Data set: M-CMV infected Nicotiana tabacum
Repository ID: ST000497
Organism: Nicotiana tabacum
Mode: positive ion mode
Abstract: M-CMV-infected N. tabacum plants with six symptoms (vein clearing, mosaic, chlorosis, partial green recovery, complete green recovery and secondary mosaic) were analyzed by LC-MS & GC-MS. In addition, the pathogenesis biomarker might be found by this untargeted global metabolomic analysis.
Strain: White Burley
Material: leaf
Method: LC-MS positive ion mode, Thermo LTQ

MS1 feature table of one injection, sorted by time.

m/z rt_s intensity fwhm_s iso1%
187.1 342 1.1e4 6 -
226.4 342 1.0e4 5 -
583.6 342 9.6e3 2 -
460.4 342 9.1e3 3 -
116.0 342 8.7e3 11 -
779.0 342 8.5e3 2 -
172.2 342 8.5e3 13 -
251.3 342 7.7e3 6 -
753.7 342 7.6e3 3 -
727.8 342 7.5e3 5 -
227.1 342 4.4e4 8 -
785.9 342 3.8e4 2 -
300.5 342 2.5e4 3 -
309.3 342 2.4e4 12 -
787.9 342 2.2e4 3 -
322.6 342 1.8e4 3 -
286.4 342 1.7e4 2 -
758.8 342 1.6e4 3 -
234.2 342 1.6e4 6 -
881.2 342 1.6e4 3 -
192.3 342 1.4e4 3 -
646.0 342 1.3e4 4 -
966.9 342 1.1e4 3 -
136.1 342 1.1e4 3 -
929.5 342 1.1e4 5 -
352.4 342 1.0e4 6 -
949.9 342 1.0e4 10 -
605.8 342 9.7e3 8 -
267.3 342 9.0e3 4 -
997.4 342 8.7e3 3 -
856.8 342 8.2e3 3 -
298.4 342 7.9e3 4 -
648.8 342 7.9e3 3 -
360.3 342 7.6e3 4 -
978.4 343 1.3e4 6 -
884.8 343 1.3e4 3 -
602.5 343 1.2e4 2 -
623.8 343 1.1e4 3 -
649.9 343 1.1e4 5 62
950.9 343 1.0e4 3 -
441.5 343 9.6e3 8 -
216.3 343 9.4e3 10 -
465.5 343 7.5e3 6 -
705.9 343 2.6e4 5 60
816.4 343 2.5e4 6 82
947.7 343 1.8e4 3 -
341.3 343 1.3e4 4 -
860.9 343 9.1e3 4 -
215.2 343 9.1e3 4 -
834.4 344 4.4e4 7 -
704.2 344 3.3e4 1 -
357.4 344 3.2e4 2 33
705.7 344 3.0e4 5 51
305.3 344 2.7e4 6 -
825.5 344 2.7e4 4 -
838.8 344 2.4e4 5 74
906.0 344 2.0e4 18 -
688.3 344 2.0e4 3 -
911.8 344 1.9e4 18 -
836.3 344 1.7e4 5 -
570.4 344 1.5e4 3 41
863.5 344 1.3e4 4 -
943.6 344 9.5e3 5 -
934.5 344 8.6e3 3 -
917.1 344 8.4e3 3 -
327.3 344 8.2e3 5 -
946.3 344 2.4e4 4 -
295.1 344 2.3e4 7 28
866.3 344 1.2e4 3 -
897.8 344 1.0e4 10 -
946.6 345 1.9e4 5 -
825.9 345 1.9e4 5 -
792.8 345 1.7e4 3 65
483.4 345 1.2e4 7 -
363.0 345 1.1e4 9 -
579.1 345 8.9e3 6 -
728.9 345 7.9e3 4 -
185.1 345 3.1e4 11 -
598.5 345 1.9e4 6 -
821.7 345 1.5e4 5 -
270.8 345 1.4e4 5 -
448.3 345 1.4e4 6 -
993.0 345 1.3e4 3 -
689.3 345 1.2e4 3 -
157.1 345 1.2e4 7 -
972.3 345 1.0e4 3 -
244.1 345 9.5e3 4 -
338.4 345 9.4e3 8 -
669.5 345 8.8e3 3 -
232.2 345 7.6e3 6 -
833.3 346 4.3e4 6 -
612.5 346 3.0e4 7 -
599.5 346 3.0e4 4 -
722.9 346 2.9e4 6 -
785.9 346 2.7e4 3 -
613.6 346 2.5e4 6 -
970.1 346 2.3e4 3 -
164.2 346 2.1e4 10 -
302.4 346 2.1e4 13 -
904.8 346 1.9e4 11 -
